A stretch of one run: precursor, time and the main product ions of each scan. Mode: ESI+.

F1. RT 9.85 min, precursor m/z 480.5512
peak_mz | INTENSITY
----- | -----
221.158 | 4
240.265 | 4
256.297 | 5
278.892 | 4
347.786 | 5
397.955 | 5
441.326 | 6
446.290 | 6
463.211 | 4
477.358 | 5
478.228 | 5
478.323 | 4
480.549 | 100

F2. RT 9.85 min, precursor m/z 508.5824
peak_mz | INTENSITY
----- | -----
155.076 | 7
158.964 | 5
166.090 | 7
184.886 | 5
195.129 | 6
210.119 | 9
256.297 | 7
292.294 | 6
339.280 | 5
371.159 | 6
374.887 | 6
381.218 | 6
400.878 | 6
417.240 | 7
433.112 | 5
472.249 | 7
499.847 | 5
505.328 | 9
505.422 | 6
506.474 | 6
506.570 | 7
508.579 | 100

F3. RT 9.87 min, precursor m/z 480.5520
peak_mz | INTENSITY
----- | -----
46.009 | 5
228.268 | 5
230.247 | 4
256.303 | 5
305.206 | 4
308.277 | 4
312.822 | 4
339.163 | 4
368.270 | 5
383.331 | 4
399.214 | 4
441.300 | 3
477.236 | 4
480.550 | 100

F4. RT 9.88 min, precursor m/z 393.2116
peak_mz | INTENSITY
----- | -----
131.107 | 6
139.033 | 9
180.986 | 7
224.065 | 6
226.967 | 9
241.232 | 7
318.156 | 8
362.188 | 9
362.249 | 9
377.327 | 8
377.365 | 6
391.165 | 10
393.208 | 100

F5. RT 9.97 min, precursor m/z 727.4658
peak_mz | INTENSITY
----- | -----
103.055 | 10
109.064 | 9
200.952 | 8
216.996 | 9
225.121 | 9
226.950 | 17
275.886 | 8
384.239 | 9
389.858 | 9
434.995 | 9
498.897 | 8
508.581 | 9
509.929 | 9
524.828 | 16
525.405 | 8
533.258 | 8
566.913 | 9
602.857 | 9
626.312 | 8
723.362 | 10
725.429 | 15
727.463 | 100

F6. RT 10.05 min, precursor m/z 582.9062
peak_mz | INTENSITY
----- | -----
128.953 | 20
158.962 | 21
174.973 | 20
209.087 | 21
279.234 | 21
313.100 | 22
319.226 | 20
331.231 | 24
379.905 | 21
444.879 | 27
447.902 | 29
494.754 | 18
495.232 | 22
517.289 | 25
519.795 | 18
564.418 | 18
579.348 | 22
579.903 | 21
580.354 | 33
581.288 | 19
581.356 | 30
582.904 | 100

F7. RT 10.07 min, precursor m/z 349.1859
peak_mz | INTENSITY
----- | -----
158.965 | 11
347.127 | 5
349.185 | 100

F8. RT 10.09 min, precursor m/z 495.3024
peak_mz | INTENSITY
----- | -----
151.038 | 2
158.974 | 2
177.117 | 2
184.895 | 2
226.951 | 15
231.099 | 2
245.064 | 2
276.828 | 2
283.279 | 2
288.925 | 2
294.938 | 2
326.204 | 2
327.784 | 2
362.925 | 3
452.746 | 2
465.771 | 2
470.274 | 2
472.805 | 2
492.334 | 2
492.548 | 5
493.224 | 3
495.300 | 100

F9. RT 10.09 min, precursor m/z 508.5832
peak_mz | INTENSITY
----- | -----
114.075 | 6
214.077 | 6
226.950 | 7
242.290 | 6
243.139 | 7
254.284 | 7
256.268 | 6
256.300 | 5
267.159 | 6
270.315 | 6
286.329 | 6
287.145 | 6
306.893 | 6
358.259 | 7
397.244 | 6
433.252 | 7
438.225 | 9
453.784 | 6
467.112 | 5
505.327 | 10
505.363 | 5
508.579 | 100

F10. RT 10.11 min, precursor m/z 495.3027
peak_mz | INTENSITY
----- | -----
156.104 | 1
158.964 | 1
226.950 | 3
254.287 | 1
289.795 | 1
360.321 | 2
361.328 | 1
362.919 | 2
391.238 | 1
393.216 | 1
408.207 | 1
434.803 | 1
453.802 | 1
455.314 | 1
460.268 | 1
471.797 | 1
475.323 | 1
481.263 | 1
485.852 | 1
492.549 | 3
493.308 | 1
495.300 | 100

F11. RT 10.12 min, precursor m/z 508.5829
peak_mz | INTENSITY
----- | -----
107.086 | 5
122.098 | 7
142.936 | 5
226.951 | 5
228.117 | 4
235.911 | 4
256.257 | 5
256.290 | 5
282.309 | 4
284.330 | 4
327.190 | 4
360.312 | 5
370.932 | 4
410.865 | 5
437.292 | 4
463.806 | 4
467.327 | 4
473.413 | 6
499.297 | 5
505.368 | 4
506.350 | 5
508.579 | 100

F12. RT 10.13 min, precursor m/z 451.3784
peak_mz | INTENSITY
----- | -----
133.102 | 6
226.955 | 5
242.104 | 6
275.961 | 7
292.859 | 6
300.793 | 5
337.022 | 6
383.299 | 7
393.205 | 7
413.266 | 52
413.322 | 5
414.260 | 9
428.325 | 7
437.230 | 6
448.294 | 5
449.204 | 7
449.282 | 8
449.390 | 6
451.375 | 100

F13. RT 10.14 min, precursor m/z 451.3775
peak_mz | INTENSITY
----- | -----
140.046 | 11
217.110 | 10
248.968 | 8
365.163 | 7
366.134 | 8
377.326 | 8
413.265 | 16
414.257 | 7
414.354 | 7
423.265 | 8
440.286 | 8
448.294 | 6
449.195 | 8
449.287 | 8
451.376 | 100

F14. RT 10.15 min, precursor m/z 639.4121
peak_mz | INTENSITY
----- | -----
147.077 | 6
158.966 | 8
159.971 | 6
191.028 | 6
200.943 | 6
225.124 | 6
255.230 | 8
280.269 | 6
280.896 | 6
294.940 | 8
305.175 | 12
313.273 | 6
335.865 | 6
437.176 | 6
469.179 | 8
473.370 | 7
502.334 | 7
577.366 | 6
597.202 | 6
606.885 | 7
637.397 | 9
639.405 | 100

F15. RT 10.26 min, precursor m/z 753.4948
peak_mz | INTENSITY
----- | -----
159.979 | 9
267.166 | 7
268.110 | 7
389.272 | 6
408.396 | 8
413.264 | 7
414.783 | 7
423.109 | 7
424.232 | 6
430.931 | 7
471.306 | 7
508.141 | 7
551.354 | 7
563.288 | 7
659.415 | 6
683.463 | 7
700.148 | 7
710.491 | 7
711.950 | 9
712.960 | 6
750.518 | 8
753.488 | 100

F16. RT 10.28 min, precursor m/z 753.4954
peak_mz | INTENSITY
----- | -----
137.099 | 7
151.150 | 5
215.045 | 6
226.952 | 17
240.049 | 6
253.241 | 8
297.213 | 5
345.899 | 5
413.260 | 6
417.389 | 6
430.902 | 7
433.517 | 6
443.917 | 6
552.963 | 6
683.424 | 9
684.461 | 5
709.492 | 6
710.505 | 6
711.959 | 13
738.485 | 5
750.502 | 6
753.491 | 100

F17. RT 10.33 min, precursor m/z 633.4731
peak_mz | INTENSITY
----- | -----
122.097 | 10
135.005 | 9
158.962 | 31
159.966 | 9
226.951 | 55
243.119 | 10
292.926 | 10
362.925 | 39
363.931 | 9
364.931 | 12
385.144 | 9
430.914 | 36
498.892 | 10
561.051 | 9
561.282 | 9
569.316 | 9
576.280 | 9
586.029 | 11
599.411 | 11
630.516 | 9
631.457 | 27
633.467 | 100

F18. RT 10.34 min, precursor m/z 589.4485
peak_mz | INTENSITY
----- | -----
119.086 | 7
164.926 | 11
184.886 | 10
219.097 | 7
226.955 | 8
230.930 | 7
243.114 | 7
252.873 | 7
265.980 | 8
269.180 | 7
298.273 | 7
388.852 | 10
404.160 | 10
447.274 | 7
456.839 | 15
509.263 | 7
525.283 | 9
571.170 | 7
586.559 | 7
587.293 | 14
587.427 | 9
589.440 | 100

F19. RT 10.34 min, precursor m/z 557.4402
peak_mz | INTENSITY
----- | -----
90.974 | 8
140.067 | 8
158.961 | 8
218.929 | 10
226.951 | 9
288.924 | 10
325.859 | 9
329.863 | 10
336.331 | 7
344.849 | 9
352.795 | 10
355.252 | 8
358.847 | 8
427.225 | 8
456.182 | 10
469.226 | 9
530.498 | 9
540.538 | 8
554.855 | 10
555.302 | 13
555.859 | 11
557.435 | 100

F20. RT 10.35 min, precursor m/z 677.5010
peak_mz | INTENSITY
----- | -----
129.988 | 3
170.089 | 3
171.059 | 4
200.094 | 3
200.953 | 4
219.168 | 3
226.951 | 4
331.172 | 3
362.949 | 4
375.947 | 3
472.909 | 2
517.379 | 3
566.891 | 5
621.434 | 3
641.412 | 3
656.591 | 4
663.448 | 3
673.539 | 3
673.647 | 3
675.337 | 3
675.473 | 4
677.492 | 100

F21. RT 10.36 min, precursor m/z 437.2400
peak_mz | INTENSITY
----- | -----
184.895 | 78
201.166 | 97
209.118 | 71
243.943 | 63
247.199 | 61
318.124 | 63
321.858 | 76
346.810 | 100
366.308 | 64
371.158 | 80
387.154 | 59
400.810 | 66
434.296 | 75
435.293 | 61

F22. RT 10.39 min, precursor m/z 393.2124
peak_mz | INTENSITY
----- | -----
72.892 | 4
123.965 | 4
149.022 | 4
158.959 | 4
184.886 | 4
358.233 | 5
390.246 | 4
391.187 | 10
391.245 | 4
393.208 | 100

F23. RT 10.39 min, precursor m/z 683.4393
peak_mz | INTENSITY
----- | -----
128.951 | 8
141.094 | 7
235.987 | 7
268.168 | 10
280.159 | 7
297.251 | 7
365.193 | 8
379.924 | 7
401.934 | 8
420.889 | 10
427.423 | 9
505.385 | 7
511.812 | 9
516.393 | 10
519.432 | 7
547.869 | 10
601.196 | 8
640.455 | 9
664.422 | 9
679.495 | 17
681.381 | 7
683.437 | 100

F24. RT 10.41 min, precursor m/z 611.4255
peak_mz | INTENSITY
----- | -----
142.937 | 17
200.957 | 7
201.129 | 7
214.153 | 7
243.175 | 7
272.199 | 7
282.951 | 7
283.259 | 8
283.316 | 7
443.305 | 7
481.327 | 8
542.873 | 6
567.334 | 6
571.294 | 10
576.390 | 8
578.835 | 8
579.989 | 7
608.396 | 13
608.938 | 10
609.349 | 12
609.391 | 12
611.423 | 100

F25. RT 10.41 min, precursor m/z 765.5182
peak_mz | INTENSITY
----- | -----
158.967 | 8
186.095 | 10
226.951 | 15
257.103 | 9
259.919 | 8
320.222 | 8
325.231 | 9
375.901 | 7
391.848 | 7
410.172 | 9
420.877 | 7
423.961 | 8
459.854 | 7
469.271 | 9
494.913 | 8
498.901 | 17
589.494 | 8
618.733 | 8
694.483 | 9
761.550 | 13
763.533 | 18
765.512 | 100

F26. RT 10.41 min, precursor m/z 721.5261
peak_mz | INTENSITY
----- | -----
158.961 | 9
226.952 | 10
228.093 | 9
306.316 | 8
341.060 | 8
351.153 | 8
362.923 | 13
420.894 | 8
430.917 | 14
444.866 | 9
448.909 | 9
513.953 | 9
515.891 | 14
584.396 | 8
585.417 | 10
623.356 | 8
651.939 | 8
654.930 | 9
657.745 | 8
703.496 | 8
718.817 | 12
721.522 | 100

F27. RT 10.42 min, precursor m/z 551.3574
peak_mz | INTENSITY
----- | -----
129.986 | 11
226.950 | 21
239.251 | 12
254.277 | 9
256.277 | 9
283.176 | 9
359.217 | 9
414.196 | 10
439.217 | 9
481.268 | 18
497.484 | 10
508.548 | 9
509.544 | 18
519.976 | 9
527.998 | 10
528.493 | 9
536.456 | 10
538.486 | 10
539.507 | 9
549.566 | 9
549.673 | 11
551.353 | 100

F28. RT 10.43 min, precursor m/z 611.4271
peak_mz | INTENSITY
----- | -----
142.932 | 6
200.954 | 6
221.090 | 7
226.949 | 15
239.094 | 6
284.819 | 6
337.928 | 6
471.924 | 6
472.897 | 5
486.356 | 6
537.419 | 6
566.798 | 7
572.303 | 8
576.878 | 7
578.365 | 7
579.375 | 7
579.816 | 10
608.670 | 6
608.937 | 11
609.398 | 13
609.430 | 15
611.422 | 100

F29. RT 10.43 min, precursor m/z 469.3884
peak_mz | INTENSITY
----- | -----
157.012 | 10
190.874 | 6
200.951 | 6
265.963 | 10
268.964 | 6
277.014 | 6
335.828 | 6
353.798 | 8
374.328 | 6
399.130 | 7
427.283 | 12
427.855 | 6
428.278 | 11
432.755 | 9
452.383 | 7
466.398 | 6
466.533 | 29
466.811 | 11
467.330 | 12
467.374 | 6
467.662 | 6
469.384 | 100

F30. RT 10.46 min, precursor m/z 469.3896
peak_mz | INTENSITY
----- | -----
116.061 | 13
130.161 | 9
166.085 | 11
172.117 | 9
176.040 | 8
184.883 | 8
185.889 | 10
210.822 | 9
226.950 | 26
265.963 | 16
270.232 | 9
305.157 | 9
331.183 | 11
414.281 | 8
425.458 | 8
466.307 | 9
466.532 | 35
467.189 | 8
467.241 | 15
467.326 | 8
467.554 | 16
469.388 | 100

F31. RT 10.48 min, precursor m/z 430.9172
peak_mz | INTENSITY
----- | -----
72.896 | 8
129.984 | 7
139.152 | 8
158.965 | 26
159.969 | 7
185.984 | 12
226.951 | 100
227.955 | 15
265.963 | 9
294.950 | 7
311.292 | 13
345.152 | 7
361.313 | 10
365.114 | 7
371.235 | 12
407.982 | 7
414.374 | 7
428.257 | 8
428.291 | 7
429.169 | 9
429.279 | 13
429.314 | 25

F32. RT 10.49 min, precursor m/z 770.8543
peak_mz | INTENSITY
----- | -----
158.923 | 11
158.964 | 28
223.098 | 11
226.950 | 100
265.960 | 10
362.925 | 12
363.924 | 17
384.812 | 10
400.177 | 10
430.915 | 20
487.331 | 9
498.897 | 34
542.752 | 9
566.879 | 25
634.872 | 20
662.418 | 14
702.856 | 11
707.725 | 10
766.515 | 10
767.416 | 9
767.523 | 20
768.521 | 13

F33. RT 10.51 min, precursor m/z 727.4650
peak_mz | INTENSITY
----- | -----
107.086 | 10
124.069 | 8
158.968 | 8
227.195 | 9
242.925 | 8
252.874 | 11
277.057 | 9
311.173 | 11
313.234 | 8
320.863 | 15
320.899 | 9
362.934 | 8
427.320 | 10
515.805 | 9
524.821 | 16
547.264 | 10
592.814 | 10
685.439 | 8
713.683 | 8
722.510 | 13
724.519 | 17
727.459 | 100

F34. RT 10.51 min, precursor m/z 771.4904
peak_mz | INTENSITY
----- | -----
158.963 | 14
201.036 | 7
226.950 | 37
254.989 | 7
265.963 | 12
362.926 | 26
364.886 | 8
398.232 | 8
429.351 | 7
430.915 | 22
468.804 | 8
498.900 | 23
566.896 | 25
567.887 | 11
589.479 | 7
634.872 | 13
723.457 | 8
752.499 | 8
767.562 | 8
768.800 | 8
769.443 | 10
771.483 | 100

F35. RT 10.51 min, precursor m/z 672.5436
peak_mz | INTENSITY
----- | -----
158.960 | 55
175.112 | 40
177.111 | 35
184.110 | 35
186.976 | 38
197.974 | 58
226.952 | 100
227.126 | 37
257.103 | 52
273.106 | 35
331.179 | 35
360.289 | 37
375.184 | 39
376.967 | 33
425.212 | 48
472.521 | 37
529.382 | 35
551.359 | 36
649.091 | 35
655.519 | 45
668.617 | 42
669.421 | 41

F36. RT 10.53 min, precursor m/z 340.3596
peak_mz | INTENSITY
----- | -----
269.948 | 5
270.972 | 9
273.171 | 5
285.925 | 4
300.237 | 4
301.089 | 5
303.158 | 9
323.168 | 3
326.179 | 5
340.357 | 100

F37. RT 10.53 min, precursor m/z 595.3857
peak_mz | INTENSITY
----- | -----
95.082 | 7
158.961 | 8
184.895 | 9
187.085 | 8
189.085 | 9
189.107 | 12
213.149 | 9
226.951 | 17
263.128 | 10
266.161 | 9
296.332 | 8
332.176 | 8
362.922 | 18
376.870 | 8
430.902 | 10
503.234 | 13
509.276 | 8
525.283 | 12
526.296 | 10
592.391 | 11
592.447 | 10
595.380 | 100

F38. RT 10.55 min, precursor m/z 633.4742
peak_mz | INTENSITY
----- | -----
90.976 | 1
122.096 | 1
142.060 | 1
155.062 | 1
158.965 | 3
175.096 | 1
199.094 | 1
200.103 | 1
226.953 | 9
247.206 | 1
362.925 | 5
363.944 | 1
430.914 | 6
431.919 | 1
432.922 | 1
441.291 | 1
498.898 | 2
507.331 | 1
566.912 | 1
569.306 | 2
631.441 | 1
633.470 | 100

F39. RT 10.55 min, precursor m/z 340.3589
peak_mz | INTENSITY
----- | -----
119.071 | 4
145.050 | 4
208.135 | 4
225.877 | 4
271.139 | 3
297.158 | 4
300.133 | 4
301.117 | 5
338.204 | 5
340.355 | 100

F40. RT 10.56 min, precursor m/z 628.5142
peak_mz | INTENSITY
----- | -----
121.151 | 25
133.088 | 28
155.071 | 32
156.071 | 27
158.969 | 28
241.135 | 27
243.117 | 41
298.281 | 27
325.062 | 26
336.693 | 28
420.881 | 44
459.218 | 30
472.919 | 26
485.347 | 56
492.229 | 28
507.328 | 26
565.235 | 26
596.866 | 27
611.496 | 42
618.416 | 27
625.407 | 39
628.512 | 100

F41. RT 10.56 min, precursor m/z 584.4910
peak_mz | INTENSITY
----- | -----
127.037 | 52
158.963 | 47
182.897 | 50
187.109 | 56
226.953 | 79
264.236 | 48
379.918 | 50
417.259 | 46
417.381 | 48
441.327 | 64
442.332 | 100
443.305 | 54
444.320 | 54
498.910 | 52
536.580 | 46
550.298 | 50
567.467 | 46
581.293 | 46
582.358 | 63
582.391 | 53
582.849 | 46
584.494 | 66

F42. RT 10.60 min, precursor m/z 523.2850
peak_mz | INTENSITY
----- | -----
142.939 | 100
156.178 | 13
219.206 | 15
270.317 | 24
294.246 | 15
299.200 | 15
320.860 | 25
322.963 | 15
388.865 | 12
453.364 | 15
455.308 | 13
456.846 | 12
477.396 | 12
479.438 | 13
507.284 | 13
519.500 | 13
520.574 | 30
520.812 | 13
521.306 | 13
521.346 | 18
521.595 | 35
523.278 | 48

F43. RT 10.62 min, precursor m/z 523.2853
peak_mz | INTENSITY
----- | -----
108.077 | 8
142.939 | 100
143.940 | 14
144.948 | 8
160.944 | 8
184.886 | 8
232.123 | 8
234.202 | 11
259.897 | 7
270.314 | 23
314.966 | 8
318.874 | 8
320.860 | 17
407.817 | 8
456.844 | 10
464.526 | 9
483.210 | 7
505.314 | 11
520.367 | 7
520.583 | 15
521.172 | 9
521.296 | 8

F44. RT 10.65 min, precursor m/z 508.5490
peak_mz | INTENSITY
----- | -----
102.092 | 5
118.973 | 4
142.936 | 4
167.007 | 5
228.237 | 6
234.028 | 7
243.127 | 4
256.264 | 7
257.266 | 12
284.294 | 12
302.182 | 4
310.342 | 5
441.298 | 38
442.298 | 14
459.231 | 4
463.266 | 5
466.376 | 4
467.813 | 6
472.815 | 4
473.443 | 5
505.542 | 4
508.546 | 100

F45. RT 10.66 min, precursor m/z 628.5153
peak_mz | INTENSITY
----- | -----
121.071 | 36
122.098 | 34
142.941 | 36
162.947 | 30
164.919 | 100
165.091 | 33
166.914 | 32
225.880 | 31
271.900 | 32
346.796 | 28
359.285 | 32
377.214 | 35
430.915 | 31
430.960 | 29
456.854 | 31
485.378 | 35
560.867 | 30
561.310 | 28
611.517 | 39
612.476 | 34
625.410 | 39
628.512 | 74

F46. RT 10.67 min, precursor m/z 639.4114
peak_mz | INTENSITY
----- | -----
158.964 | 15
173.161 | 12
243.124 | 8
261.133 | 8
282.269 | 9
283.264 | 13
291.277 | 11
349.224 | 9
365.932 | 8
441.311 | 8
442.347 | 8
443.306 | 9
508.966 | 8
558.226 | 8
567.490 | 8
569.312 | 12
570.321 | 10
636.472 | 10
636.508 | 8
637.391 | 8
637.455 | 13
639.408 | 100

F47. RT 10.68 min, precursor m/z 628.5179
peak_mz | INTENSITY
----- | -----
105.128 | 36
122.100 | 43
127.040 | 33
155.066 | 33
164.920 | 100
177.111 | 31
209.037 | 33
210.922 | 66
213.071 | 44
259.128 | 40
315.146 | 39
357.875 | 32
359.209 | 39
401.252 | 33
441.288 | 36
460.930 | 41
486.346 | 33
487.366 | 42
547.361 | 33
564.304 | 33
626.440 | 34
628.509 | 82

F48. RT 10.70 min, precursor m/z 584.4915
peak_mz | INTENSITY
----- | -----
164.920 | 56
226.948 | 100
227.964 | 56
235.128 | 65
258.077 | 55
265.247 | 65
271.152 | 55
302.143 | 73
316.189 | 56
323.059 | 58
363.344 | 59
441.322 | 90
442.317 | 90
446.895 | 56
463.300 | 71
523.381 | 59
552.331 | 76
563.099 | 56
568.457 | 92
581.452 | 63
582.565 | 59
582.873 | 68

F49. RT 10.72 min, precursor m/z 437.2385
peak_mz | INTENSITY
----- | -----
184.908 | 2
188.992 | 3
219.156 | 3
226.945 | 3
242.296 | 3
252.883 | 3
267.160 | 4
299.190 | 3
304.872 | 3
320.865 | 4
321.858 | 3
337.680 | 4
367.296 | 3
406.034 | 3
434.217 | 3
434.720 | 3
435.172 | 4
435.218 | 4
435.291 | 4
435.397 | 3
435.725 | 3
437.235 | 100

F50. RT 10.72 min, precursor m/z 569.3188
peak_mz | INTENSITY
----- | -----
117.959 | 9
129.986 | 8
144.935 | 16
158.956 | 11
163.034 | 8
219.177 | 8
226.951 | 25
230.936 | 9
241.117 | 9
254.284 | 9
283.970 | 10
362.935 | 12
430.925 | 12
475.220 | 9
502.263 | 8
504.410 | 8
504.947 | 11
525.284 | 16
531.530 | 8
566.630 | 10
567.793 | 11
569.313 | 100

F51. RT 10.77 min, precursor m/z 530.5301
peak_mz | INTENSITY
----- | -----
158.964 | 10
173.077 | 9
184.897 | 8
186.872 | 8
220.168 | 9
226.954 | 25
232.138 | 10
256.957 | 10
260.125 | 9
265.964 | 8
271.156 | 8
275.103 | 8
359.310 | 8
362.919 | 8
419.246 | 9
458.847 | 7
507.302 | 8
512.304 | 7
515.521 | 9
527.285 | 14
528.122 | 7
530.525 | 100

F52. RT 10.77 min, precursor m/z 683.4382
peak_mz | INTENSITY
----- | -----
124.074 | 5
134.105 | 5
158.966 | 5
217.903 | 5
226.950 | 6
244.927 | 5
263.128 | 6
265.046 | 5
276.233 | 7
291.199 | 5
324.955 | 5
406.319 | 5
421.225 | 5
429.083 | 7
493.471 | 6
494.555 | 5
529.028 | 5
616.261 | 5
619.447 | 5
680.379 | 5
681.440 | 7
683.434 | 100

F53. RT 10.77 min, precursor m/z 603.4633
peak_mz | INTENSITY
----- | -----
129.986 | 10
142.939 | 100
144.941 | 11
158.966 | 10
181.013 | 10
248.211 | 10
257.215 | 9
265.957 | 14
291.134 | 9
349.359 | 9
385.207 | 10
407.190 | 9
431.903 | 9
469.928 | 11
523.283 | 53
524.286 | 24
526.290 | 9
541.294 | 9
559.313 | 9
571.347 | 11
601.345 | 12
603.458 | 32

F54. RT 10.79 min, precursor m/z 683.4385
peak_mz | INTENSITY
----- | -----
90.976 | 7
111.096 | 6
158.966 | 5
173.080 | 6
187.093 | 7
244.983 | 6
255.221 | 6
263.900 | 6
269.160 | 7
272.104 | 6
278.928 | 6
281.240 | 8
341.115 | 7
431.390 | 6
476.936 | 5
481.314 | 6
484.335 | 6
567.740 | 8
613.325 | 14
651.401 | 6
680.644 | 5
683.432 | 100

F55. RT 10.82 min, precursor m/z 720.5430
peak_mz | INTENSITY
----- | -----
121.099 | 9
142.939 | 8
158.964 | 20
164.922 | 9
166.093 | 9
210.124 | 9
244.921 | 8
245.947 | 9
275.235 | 9
290.876 | 9
299.100 | 10
331.176 | 8
362.925 | 11
413.229 | 8
438.425 | 10
498.901 | 11
516.990 | 10
716.464 | 10
717.608 | 12
718.479 | 13
718.814 | 28
720.537 | 100

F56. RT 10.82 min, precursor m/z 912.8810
peak_mz | INTENSITY
----- | -----
164.916 | 6
175.956 | 5
182.897 | 5
226.948 | 14
232.915 | 7
265.966 | 5
313.174 | 6
364.069 | 5
442.887 | 5
488.413 | 7
493.935 | 5
494.563 | 100
495.566 | 31
553.446 | 5
571.818 | 5
573.170 | 7
583.897 | 5
707.890 | 5
744.246 | 5
779.082 | 5
910.102 | 6
910.634 | 8

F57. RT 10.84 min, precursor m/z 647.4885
peak_mz | INTENSITY
----- | -----
158.961 | 8
163.149 | 8
164.919 | 9
233.055 | 7
265.905 | 7
363.177 | 6
377.102 | 6
430.912 | 6
446.177 | 7
446.896 | 6
463.219 | 7
532.462 | 6
562.382 | 7
574.543 | 7
607.248 | 7
644.460 | 7
644.496 | 10
644.536 | 8
645.370 | 6
645.417 | 15
645.474 | 13
647.483 | 100

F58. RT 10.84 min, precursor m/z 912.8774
peak_mz | INTENSITY
----- | -----
158.969 | 11
226.953 | 27
233.222 | 9
265.969 | 10
353.050 | 8
404.897 | 9
410.160 | 8
421.833 | 8
430.915 | 14
449.917 | 9
494.564 | 100
495.467 | 9
495.568 | 73
498.230 | 13
562.849 | 10
566.881 | 12
622.993 | 9
678.341 | 10
692.350 | 9
744.691 | 9
847.718 | 9
910.619 | 8

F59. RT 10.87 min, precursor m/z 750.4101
peak_mz | INTENSITY
----- | -----
111.041 | 6
158.967 | 6
226.956 | 22
248.061 | 6
267.150 | 6
327.860 | 6
340.847 | 6
386.243 | 6
397.197 | 6
430.924 | 6
570.438 | 6
586.537 | 6
693.342 | 7
700.786 | 6
709.380 | 100
710.384 | 25
711.378 | 50
712.378 | 13
746.846 | 13
747.849 | 19
747.953 | 6
748.850 | 16

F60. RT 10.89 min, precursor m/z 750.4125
peak_mz | INTENSITY
----- | -----
158.961 | 13
226.952 | 23
228.999 | 9
252.868 | 13
262.873 | 8
316.869 | 10
345.193 | 10
437.243 | 8
441.290 | 8
693.346 | 19
709.380 | 100
709.671 | 10
710.302 | 8
710.383 | 55
711.380 | 63
711.944 | 12
712.383 | 11
746.844 | 41
747.520 | 11
747.844 | 39
748.531 | 19
748.853 | 11

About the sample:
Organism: Cyanobacteria
MS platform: maXis
Preparation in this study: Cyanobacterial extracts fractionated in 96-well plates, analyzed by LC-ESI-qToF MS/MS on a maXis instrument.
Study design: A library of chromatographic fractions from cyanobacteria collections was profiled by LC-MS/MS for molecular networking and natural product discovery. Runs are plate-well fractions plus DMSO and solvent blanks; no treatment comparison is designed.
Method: LC-ESI-qToF MS/MS, maXis
Data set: Cyanobacteria
